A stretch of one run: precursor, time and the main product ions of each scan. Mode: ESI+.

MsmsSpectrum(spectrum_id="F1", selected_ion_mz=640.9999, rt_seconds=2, peaks={125.988: 16, 130.085: 13, 167.998: 15, 188.014: 13, 247.930: 12, 269.994: 15, 287.953: 11, 290.994: 15, 296.949: 14, 302.958: 15, 309.012: 11, 317.996: 16, 353.940: 17, 378.855: 13, 393.971: 11, 411.699: 16, 411.969: 17, 435.885: 12, 449.889: 15, 455.748: 15, 468.269: 11, 489.899: 12, 517.999: 23, 519.007: 13, 525.772: 18, 537.998: 14, 539.996: 19, 563.021: 12, 572.675: 16, 582.007: 19, 602.018: 100, 603.020: 17, 604.757: 15, 617.975: 13, 622.020: 31, 637.973: 15})

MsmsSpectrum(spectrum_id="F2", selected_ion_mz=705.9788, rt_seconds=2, peaks={84.960: 11, 134.925: 9, 149.949: 9, 154.944: 8, 250.979: 7, 331.947: 8, 338.895: 7, 404.074: 8, 473.151: 9, 494.327: 9, 495.777: 8, 502.806: 7, 515.994: 7, 522.118: 8, 524.433: 7, 535.950: 8, 551.961: 7, 552.382: 8, 562.007: 8, 576.608: 7, 582.014: 23, 592.141: 10, 595.969: 8, 602.017: 30, 618.534: 10, 622.032: 10, 623.040: 7, 641.790: 8, 644.011: 13, 645.001: 8, 650.285: 7, 665.014: 7, 665.973: 12, 688.020: 10, 690.013: 10, 705.975: 100})

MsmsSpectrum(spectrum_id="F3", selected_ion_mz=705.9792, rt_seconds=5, peaks={84.962: 13, 102.973: 9, 112.992: 8, 127.957: 8, 169.980: 7, 176.004: 9, 269.997: 7, 274.982: 7, 330.182: 8, 347.784: 8, 453.776: 7, 459.763: 11, 464.045: 8, 491.930: 8, 517.999: 13, 526.501: 8, 533.008: 8, 541.030: 8, 551.956: 8, 554.481: 9, 572.752: 7, 582.009: 21, 583.005: 10, 588.706: 8, 592.281: 9, 602.022: 66, 603.022: 9, 606.449: 8, 622.028: 13, 637.973: 13, 644.007: 24, 645.008: 25, 685.969: 15, 686.958: 9, 704.017: 11, 705.977: 100})

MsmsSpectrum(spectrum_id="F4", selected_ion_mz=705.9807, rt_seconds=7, peaks={86.914: 14, 186.007: 8, 270.004: 7, 331.951: 7, 368.063: 8, 415.994: 9, 446.840: 8, 455.803: 9, 455.973: 7, 478.755: 13, 480.013: 10, 482.879: 13, 491.022: 9, 517.996: 11, 526.401: 10, 550.985: 11, 560.024: 7, 573.190: 10, 582.021: 12, 582.063: 7, 593.986: 8, 602.023: 75, 602.114: 9, 604.038: 12, 604.214: 8, 618.682: 8, 637.979: 7, 644.007: 16, 657.702: 8, 659.978: 8, 664.901: 8, 665.960: 9, 684.712: 7, 685.960: 9, 686.029: 8, 705.981: 100})

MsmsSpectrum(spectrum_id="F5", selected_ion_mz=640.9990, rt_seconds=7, peaks={125.990: 19, 143.148: 10, 145.102: 11, 188.011: 10, 192.942: 9, 199.166: 9, 226.985: 9, 270.013: 13, 343.901: 11, 346.905: 12, 354.943: 10, 419.806: 10, 424.795: 15, 438.375: 10, 446.811: 11, 455.960: 9, 458.732: 11, 462.975: 16, 478.816: 9, 479.983: 14, 484.033: 15, 509.798: 10, 518.004: 13, 538.007: 14, 539.997: 16, 559.239: 10, 568.259: 10, 574.723: 10, 580.989: 10, 582.018: 15, 595.842: 9, 602.026: 100, 603.015: 14, 617.950: 14, 617.990: 12, 624.979: 12})

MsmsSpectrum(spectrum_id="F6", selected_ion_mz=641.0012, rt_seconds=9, peaks={123.999: 28, 125.990: 21, 182.999: 17, 232.994: 16, 244.281: 19, 252.935: 27, 254.950: 25, 294.024: 28, 309.953: 22, 314.946: 16, 372.451: 16, 373.972: 25, 387.839: 18, 416.980: 18, 457.970: 16, 458.332: 23, 469.190: 16, 470.836: 16, 497.998: 16, 499.992: 17, 502.677: 20, 514.410: 17, 519.015: 22, 521.992: 17, 532.045: 20, 538.941: 19, 540.008: 25, 579.940: 16, 582.021: 40, 599.960: 18, 602.020: 100, 604.009: 16, 618.959: 17, 622.026: 21, 622.064: 17, 637.968: 19})

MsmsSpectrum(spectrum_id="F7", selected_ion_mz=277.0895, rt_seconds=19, peaks={84.043: 8, 84.077: 7, 85.027: 6, 87.060: 6, 91.060: 8, 98.080: 6, 109.040: 7, 111.023: 7, 111.040: 6, 112.111: 10, 114.056: 6, 125.015: 6, 127.960: 7, 130.053: 16, 130.984: 7, 132.080: 7, 135.124: 8, 143.019: 7, 144.001: 6, 146.103: 8, 149.021: 11, 158.032: 6, 158.099: 8, 164.066: 8, 165.012: 10, 171.005: 11, 184.069: 7, 188.120: 6, 194.927: 7, 198.112: 7, 207.077: 7, 211.064: 8, 219.117: 6, 245.117: 7, 251.042: 7, 277.088: 100})

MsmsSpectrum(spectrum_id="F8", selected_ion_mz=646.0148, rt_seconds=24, peaks={223.108: 7, 227.025: 9, 279.039: 10, 309.023: 10, 355.426: 10, 360.904: 9, 362.894: 9, 370.956: 9, 390.974: 8, 391.017: 11, 391.453: 8, 404.106: 8, 407.462: 9, 409.978: 10, 420.145: 7, 425.381: 10, 425.504: 7, 452.274: 9, 456.839: 12, 464.970: 8, 465.940: 9, 481.993: 10, 484.445: 9, 503.038: 8, 520.769: 8, 537.682: 10, 539.916: 11, 540.008: 9, 574.781: 9, 589.898: 8, 611.734: 9, 622.039: 8, 643.141: 9, 643.206: 9, 644.010: 100, 644.134: 8})

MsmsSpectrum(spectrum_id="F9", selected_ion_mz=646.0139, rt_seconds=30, peaks={117.052: 5, 127.038: 10, 145.050: 5, 223.025: 6, 243.011: 5, 264.071: 7, 307.839: 5, 310.892: 7, 330.038: 7, 336.910: 6, 347.839: 5, 352.953: 7, 365.067: 6, 368.902: 5, 393.975: 6, 404.942: 6, 417.163: 4, 423.272: 6, 447.013: 5, 453.040: 5, 472.927: 5, 477.390: 5, 498.047: 5, 507.816: 6, 508.282: 7, 518.988: 5, 539.140: 5, 548.701: 5, 561.088: 6, 578.007: 6, 602.004: 6, 622.036: 7, 629.210: 4, 630.482: 7, 644.008: 100, 646.013: 5})

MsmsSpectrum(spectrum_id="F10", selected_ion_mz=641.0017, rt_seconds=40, peaks={146.021: 14, 170.995: 17, 171.950: 14, 256.034: 16, 277.096: 12, 283.983: 16, 288.993: 12, 331.216: 20, 410.039: 13, 415.074: 16, 419.961: 14, 431.529: 22, 434.935: 12, 468.019: 19, 476.999: 13, 481.430: 20, 481.556: 16, 486.354: 13, 488.589: 17, 492.331: 13, 497.923: 12, 515.921: 18, 520.992: 14, 522.995: 13, 525.817: 16, 527.624: 14, 550.696: 12, 557.106: 15, 562.087: 12, 564.177: 14, 602.020: 100, 603.025: 37, 617.955: 12, 618.949: 13, 622.021: 20, 637.963: 16})

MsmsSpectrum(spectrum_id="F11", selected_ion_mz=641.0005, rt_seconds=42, peaks={158.974: 35, 248.049: 46, 249.017: 41, 282.911: 29, 292.045: 29, 296.206: 28, 302.041: 33, 303.044: 37, 307.961: 31, 312.942: 33, 328.007: 41, 339.393: 35, 352.945: 30, 357.968: 44, 385.751: 32, 437.934: 29, 438.912: 37, 449.235: 34, 458.034: 35, 461.876: 30, 473.528: 28, 477.990: 35, 480.880: 39, 485.180: 35, 518.001: 53, 523.954: 30, 524.751: 37, 526.114: 33, 537.825: 29, 539.985: 34, 542.005: 55, 550.411: 30, 562.016: 30, 602.018: 100, 603.016: 71, 606.924: 32})

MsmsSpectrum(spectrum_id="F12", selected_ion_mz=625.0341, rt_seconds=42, peaks={393.970: 4, 475.992: 3, 477.989: 7, 540.005: 13, 541.009: 4, 558.016: 5, 622.028: 100, 623.031: 30})

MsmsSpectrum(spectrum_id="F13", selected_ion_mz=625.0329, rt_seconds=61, peaks={331.955: 3, 393.967: 5, 413.974: 3, 455.985: 4, 475.993: 4, 477.988: 7, 540.006: 16, 541.005: 4, 558.014: 6, 622.028: 100, 623.031: 33})

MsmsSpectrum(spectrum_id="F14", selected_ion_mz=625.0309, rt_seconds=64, peaks={393.968: 5, 475.992: 3, 477.988: 5, 540.006: 13, 541.006: 4, 558.014: 4, 622.028: 100, 623.031: 32})

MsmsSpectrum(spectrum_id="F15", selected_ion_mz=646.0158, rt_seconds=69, peaks={137.983: 7, 152.060: 8, 261.056: 5, 281.022: 5, 313.097: 6, 341.245: 4, 342.053: 9, 353.270: 7, 362.315: 5, 370.971: 7, 374.972: 6, 384.136: 5, 393.004: 6, 397.364: 7, 400.445: 6, 404.970: 5, 406.872: 4, 439.996: 6, 454.158: 7, 467.989: 9, 471.013: 6, 477.842: 7, 478.956: 6, 479.844: 7, 481.160: 5, 482.783: 6, 491.203: 8, 516.839: 6, 516.893: 4, 518.019: 5, 525.098: 5, 534.929: 8, 556.909: 5, 610.653: 5, 622.035: 5, 644.009: 100})

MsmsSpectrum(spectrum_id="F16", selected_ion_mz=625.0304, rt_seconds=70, peaks={393.970: 5, 455.986: 3, 475.993: 4, 477.988: 7, 540.004: 15, 541.008: 5, 558.015: 5, 622.029: 100, 623.031: 39})

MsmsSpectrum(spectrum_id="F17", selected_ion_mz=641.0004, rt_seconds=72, peaks={188.975: 19, 208.834: 25, 212.923: 19, 313.935: 20, 316.678: 17, 333.935: 18, 336.254: 24, 339.228: 16, 365.827: 17, 387.467: 22, 393.965: 17, 396.960: 16, 402.792: 22, 410.031: 16, 415.986: 21, 428.824: 31, 432.893: 27, 435.985: 20, 446.866: 16, 458.324: 20, 475.994: 19, 483.867: 25, 516.807: 17, 518.014: 16, 519.998: 16, 538.009: 16, 553.228: 18, 562.011: 16, 563.002: 16, 575.605: 16, 582.027: 31, 599.060: 17, 602.021: 100, 603.035: 29, 619.968: 18, 620.003: 16})

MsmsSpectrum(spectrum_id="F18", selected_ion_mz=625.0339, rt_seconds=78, peaks={331.953: 3, 393.968: 5, 413.975: 3, 455.987: 4, 475.991: 4, 477.989: 6, 540.005: 15, 541.009: 4, 558.015: 6, 622.028: 100, 623.031: 33})

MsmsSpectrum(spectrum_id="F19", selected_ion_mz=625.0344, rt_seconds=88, peaks={393.971: 4, 413.975: 3, 475.992: 4, 477.987: 6, 540.005: 14, 541.008: 3, 558.015: 5, 622.029: 100, 623.031: 33})

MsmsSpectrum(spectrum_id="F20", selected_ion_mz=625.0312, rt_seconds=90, peaks={393.971: 4, 475.993: 3, 477.989: 7, 540.005: 14, 541.007: 4, 558.015: 4, 622.028: 100, 623.031: 35})

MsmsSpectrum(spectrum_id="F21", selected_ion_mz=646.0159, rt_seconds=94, peaks={158.904: 7, 173.100: 9, 201.006: 5, 286.942: 6, 296.949: 7, 307.975: 6, 331.806: 7, 334.870: 8, 339.924: 10, 358.924: 10, 361.041: 6, 362.916: 6, 363.322: 6, 372.976: 6, 392.449: 7, 414.884: 8, 424.853: 8, 440.914: 8, 456.326: 6, 476.145: 6, 485.452: 6, 518.015: 6, 520.493: 10, 530.762: 10, 535.017: 7, 538.859: 6, 539.307: 6, 540.018: 7, 558.783: 6, 602.061: 9, 621.752: 6, 621.956: 6, 622.025: 8, 634.188: 6, 644.009: 100, 646.020: 11})

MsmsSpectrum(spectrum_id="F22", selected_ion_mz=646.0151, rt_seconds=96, peaks={241.940: 8, 257.075: 5, 269.064: 5, 274.943: 5, 277.911: 7, 309.950: 8, 339.213: 5, 345.914: 5, 382.214: 6, 387.059: 5, 418.948: 7, 423.199: 7, 432.451: 6, 456.874: 6, 467.534: 8, 469.970: 5, 473.935: 7, 490.045: 5, 504.417: 5, 516.495: 5, 527.027: 8, 531.079: 6, 534.111: 8, 535.757: 6, 536.581: 5, 538.942: 7, 540.036: 5, 546.892: 5, 551.121: 5, 552.443: 5, 562.007: 6, 564.938: 5, 574.195: 8, 611.056: 5, 644.010: 100, 646.014: 15})

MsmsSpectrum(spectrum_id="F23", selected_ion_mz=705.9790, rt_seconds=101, peaks={84.959: 10, 85.962: 10, 349.875: 9, 352.953: 9, 384.826: 7, 396.952: 8, 409.311: 10, 432.211: 11, 447.800: 8, 451.526: 10, 478.025: 9, 482.849: 7, 483.312: 8, 497.994: 7, 501.238: 8, 516.961: 10, 517.999: 12, 528.813: 9, 546.835: 8, 549.670: 7, 582.701: 9, 601.246: 7, 602.024: 60, 609.995: 10, 622.027: 10, 644.000: 26, 645.007: 10, 651.924: 8, 664.958: 8, 669.966: 7, 677.992: 14, 685.978: 26, 686.957: 8, 688.003: 11, 690.001: 11, 705.981: 100})

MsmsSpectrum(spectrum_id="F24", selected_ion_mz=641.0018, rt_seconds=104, peaks={162.004: 14, 200.001: 15, 207.020: 15, 270.180: 16, 316.993: 11, 321.049: 13, 328.984: 13, 331.218: 14, 336.947: 12, 348.775: 16, 376.961: 16, 391.988: 11, 418.049: 12, 449.067: 14, 450.796: 15, 451.915: 12, 457.988: 11, 477.990: 11, 490.745: 12, 513.802: 17, 516.749: 12, 519.024: 13, 533.069: 12, 534.584: 13, 540.004: 14, 541.002: 12, 554.711: 11, 562.008: 13, 563.299: 14, 600.730: 20, 600.940: 12, 602.019: 100, 602.193: 12, 603.026: 11, 620.429: 15, 622.024: 14})

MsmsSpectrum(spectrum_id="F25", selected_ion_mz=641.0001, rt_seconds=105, peaks={101.063: 11, 125.993: 14, 162.067: 11, 167.087: 10, 186.974: 10, 212.998: 12, 248.983: 10, 262.961: 11, 287.910: 10, 288.987: 12, 290.916: 9, 327.997: 10, 329.001: 9, 355.899: 11, 378.859: 9, 396.980: 10, 423.465: 12, 430.737: 11, 433.808: 12, 435.138: 10, 435.985: 9, 444.985: 9, 455.979: 11, 517.995: 10, 518.024: 11, 519.011: 10, 539.997: 12, 546.993: 10, 578.634: 15, 582.011: 15, 595.241: 9, 602.022: 100, 603.035: 13, 617.972: 11, 637.962: 12, 638.973: 12})

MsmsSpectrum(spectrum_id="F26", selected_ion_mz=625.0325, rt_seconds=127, peaks={331.953: 3, 393.971: 4, 477.987: 7, 540.005: 14, 541.008: 5, 558.016: 5, 622.029: 100, 623.031: 35})

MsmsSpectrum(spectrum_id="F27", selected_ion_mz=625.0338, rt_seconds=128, peaks={393.969: 6, 413.975: 3, 455.987: 3, 475.994: 3, 477.990: 7, 540.005: 15, 541.006: 5, 558.015: 5, 622.029: 100, 623.031: 33})

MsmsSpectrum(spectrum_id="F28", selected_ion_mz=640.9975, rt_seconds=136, peaks={125.997: 10, 204.982: 10, 226.914: 11, 302.971: 10, 316.823: 14, 330.218: 12, 342.925: 12, 353.984: 11, 369.804: 13, 371.971: 12, 374.010: 10, 376.027: 10, 384.358: 10, 392.871: 13, 415.974: 14, 416.972: 12, 418.890: 15, 422.765: 10, 433.489: 11, 455.992: 13, 461.760: 11, 474.878: 14, 480.061: 14, 498.003: 12, 534.267: 12, 538.872: 13, 540.001: 13, 553.704: 11, 556.421: 10, 560.991: 13, 582.018: 19, 602.021: 100, 603.013: 17, 606.523: 11, 622.021: 19, 637.979: 11})

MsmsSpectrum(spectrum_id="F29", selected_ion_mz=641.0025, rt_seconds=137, peaks={145.016: 13, 145.138: 14, 168.005: 14, 178.974: 15, 221.028: 14, 251.076: 14, 286.928: 13, 288.933: 13, 292.006: 12, 307.003: 13, 351.964: 15, 358.815: 14, 371.971: 16, 375.970: 12, 384.873: 14, 393.974: 16, 395.828: 14, 403.383: 14, 428.014: 14, 436.853: 16, 457.970: 14, 472.870: 13, 483.858: 15, 505.118: 15, 513.477: 14, 551.881: 13, 562.017: 23, 579.949: 12, 582.013: 15, 602.021: 100, 603.027: 30, 611.911: 13, 621.306: 14, 622.337: 13, 622.997: 12, 638.972: 16})

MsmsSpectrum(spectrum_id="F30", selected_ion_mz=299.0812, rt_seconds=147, peaks={95.080: 7, 96.998: 8, 104.909: 7, 115.054: 9, 118.968: 7, 119.035: 21, 129.100: 9, 135.031: 9, 136.062: 100, 136.094: 8, 137.048: 7, 137.063: 16, 137.955: 6, 152.054: 16, 161.099: 10, 164.947: 7, 169.009: 6, 176.139: 7, 190.997: 6, 194.952: 7, 195.096: 7, 202.881: 7, 202.952: 6, 205.088: 6, 208.875: 7, 214.924: 6, 217.951: 7, 219.011: 6, 232.082: 8, 232.897: 7, 233.110: 6, 234.926: 6, 238.891: 6, 239.088: 6, 254.858: 6, 297.114: 7})

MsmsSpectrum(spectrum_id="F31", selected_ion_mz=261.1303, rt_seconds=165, peaks={84.079: 12, 87.031: 11, 101.949: 9, 113.054: 8, 126.057: 11, 130.089: 14, 132.051: 8, 132.097: 16, 133.077: 11, 136.071: 9, 139.003: 9, 143.000: 9, 155.970: 8, 156.080: 9, 159.092: 10, 159.991: 10, 160.976: 11, 164.104: 8, 164.983: 9, 165.012: 8, 172.948: 9, 173.013: 13, 178.057: 9, 189.049: 9, 192.040: 10, 199.102: 14, 203.936: 12, 210.957: 9, 213.933: 9, 225.917: 9, 242.132: 18, 248.929: 8, 252.130: 9, 255.913: 9, 259.119: 9, 261.131: 100})

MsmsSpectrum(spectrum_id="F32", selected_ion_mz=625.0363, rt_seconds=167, peaks={331.954: 3, 393.969: 4, 455.989: 4, 475.993: 5, 477.987: 7, 540.004: 18, 541.009: 4, 558.016: 6, 622.028: 100, 623.031: 38})

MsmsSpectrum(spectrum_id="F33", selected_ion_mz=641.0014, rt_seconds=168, peaks={172.104: 11, 192.065: 11, 207.109: 12, 247.039: 11, 250.003: 11, 254.912: 13, 269.968: 11, 293.125: 19, 306.133: 14, 308.995: 14, 309.960: 18, 329.000: 11, 336.910: 11, 359.275: 12, 371.017: 11, 392.406: 12, 422.933: 11, 426.978: 12, 435.973: 11, 443.046: 12, 444.088: 11, 455.987: 12, 457.971: 12, 478.012: 15, 487.985: 12, 537.999: 24, 551.938: 11, 562.012: 19, 582.017: 28, 583.017: 27, 602.024: 100, 615.985: 12, 617.979: 17, 622.030: 20, 637.950: 14, 637.993: 15})

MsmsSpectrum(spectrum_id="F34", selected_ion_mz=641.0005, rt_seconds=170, peaks={108.002: 14, 130.082: 14, 156.895: 14, 161.047: 11, 185.052: 11, 189.125: 11, 191.019: 14, 262.997: 12, 269.934: 12, 272.995: 11, 281.086: 11, 286.138: 12, 298.102: 14, 311.001: 12, 330.952: 11, 350.046: 14, 391.997: 16, 413.957: 11, 426.145: 11, 436.014: 18, 438.862: 12, 474.849: 15, 477.983: 14, 485.483: 15, 503.422: 11, 504.457: 12, 511.434: 11, 549.969: 17, 562.017: 30, 569.151: 12, 582.017: 12, 585.171: 13, 602.022: 100, 603.027: 12, 622.028: 18, 638.380: 11})

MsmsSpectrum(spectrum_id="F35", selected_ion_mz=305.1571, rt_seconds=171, peaks={84.957: 14, 95.086: 13, 96.982: 10, 101.949: 16, 110.975: 18, 112.992: 15, 120.078: 10, 125.988: 14, 157.100: 15, 164.037: 12, 169.933: 21, 173.065: 11, 181.092: 14, 188.917: 12, 192.862: 10, 196.984: 12, 199.026: 12, 201.028: 15, 202.089: 11, 203.020: 11, 206.951: 12, 209.939: 12, 215.122: 12, 222.963: 11, 234.924: 10, 239.934: 10, 245.005: 10, 247.010: 16, 253.106: 10, 262.130: 10, 264.923: 12, 271.977: 10, 281.032: 11, 296.053: 13, 303.178: 12, 305.159: 100})

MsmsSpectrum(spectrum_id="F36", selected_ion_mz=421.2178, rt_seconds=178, peaks={84.081: 11, 131.002: 11, 136.993: 9, 137.018: 9, 138.081: 9, 144.096: 11, 158.083: 9, 159.087: 10, 173.021: 14, 173.128: 14, 186.922: 11, 186.977: 10, 196.125: 11, 208.134: 9, 219.073: 9, 226.815: 9, 274.891: 9, 284.948: 14, 289.179: 9, 294.133: 11, 295.963: 10, 296.918: 13, 308.977: 11, 309.169: 10, 313.200: 12, 320.888: 9, 337.171: 11, 339.198: 10, 345.718: 12, 355.201: 11, 375.214: 10, 376.463: 11, 389.218: 9, 403.210: 23, 417.910: 10, 421.216: 100})

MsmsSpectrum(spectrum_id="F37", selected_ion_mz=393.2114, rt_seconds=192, peaks={87.047: 7, 89.062: 9, 102.055: 6, 130.066: 7, 130.091: 8, 131.011: 6, 139.003: 12, 145.021: 7, 167.094: 6, 168.008: 6, 173.105: 7, 176.107: 6, 197.129: 6, 198.026: 7, 207.057: 7, 216.087: 23, 225.022: 8, 228.188: 7, 240.086: 7, 241.095: 10, 247.928: 9, 261.030: 6, 285.953: 6, 302.142: 6, 307.208: 7, 307.993: 6, 309.180: 6, 322.764: 7, 329.167: 6, 330.005: 8, 331.957: 6, 333.955: 7, 355.943: 7, 358.006: 7, 391.221: 6, 393.207: 100})

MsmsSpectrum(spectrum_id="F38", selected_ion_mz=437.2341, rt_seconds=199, peaks={84.081: 8, 110.074: 6, 130.057: 7, 137.072: 6, 141.956: 6, 148.087: 6, 149.054: 6, 156.077: 8, 157.105: 7, 165.958: 7, 167.082: 9, 172.096: 12, 180.013: 9, 184.924: 6, 194.031: 6, 227.063: 6, 232.979: 6, 235.075: 6, 248.973: 7, 249.083: 6, 259.949: 6, 260.109: 6, 267.163: 6, 271.184: 6, 282.928: 7, 291.106: 7, 302.017: 6, 302.937: 6, 305.878: 7, 315.046: 6, 340.217: 6, 387.283: 8, 395.990: 6, 397.975: 8, 408.812: 6, 437.235: 100})

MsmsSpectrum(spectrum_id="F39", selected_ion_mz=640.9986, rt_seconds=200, peaks={99.045: 18, 121.039: 13, 172.096: 13, 205.099: 12, 206.048: 13, 227.098: 14, 304.066: 15, 392.126: 15, 395.875: 14, 396.952: 15, 419.847: 15, 422.140: 12, 429.471: 14, 443.824: 14, 449.239: 15, 453.904: 19, 455.984: 35, 465.699: 14, 471.777: 12, 480.100: 14, 480.292: 13, 492.093: 13, 499.930: 17, 518.006: 23, 523.868: 13, 540.012: 19, 562.011: 17, 569.151: 14, 575.252: 14, 582.004: 19, 596.804: 16, 597.988: 18, 602.020: 100, 603.026: 41, 622.033: 23, 623.339: 14})

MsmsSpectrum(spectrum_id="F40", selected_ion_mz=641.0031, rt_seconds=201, peaks={101.055: 11, 105.982: 11, 120.046: 14, 120.081: 11, 160.097: 10, 188.087: 11, 192.062: 10, 224.107: 11, 238.047: 12, 311.004: 13, 316.773: 10, 322.685: 11, 348.099: 10, 358.013: 12, 382.155: 11, 406.231: 13, 456.703: 11, 460.923: 11, 475.992: 10, 482.717: 13, 498.153: 12, 512.616: 12, 519.997: 12, 537.994: 21, 539.283: 10, 540.000: 13, 549.269: 11, 555.994: 10, 559.168: 10, 582.016: 10, 602.021: 100, 603.015: 12, 606.272: 10, 619.969: 14, 622.026: 12, 637.967: 13})

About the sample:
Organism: Rattus norvegicus
Instrument: maXis
Preparation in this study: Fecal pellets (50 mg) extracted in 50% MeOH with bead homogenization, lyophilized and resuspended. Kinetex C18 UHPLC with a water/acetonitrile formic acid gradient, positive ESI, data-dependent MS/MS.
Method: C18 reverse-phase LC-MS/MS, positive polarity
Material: feces
Project: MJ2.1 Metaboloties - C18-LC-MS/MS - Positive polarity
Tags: MJ2.1 metabolites
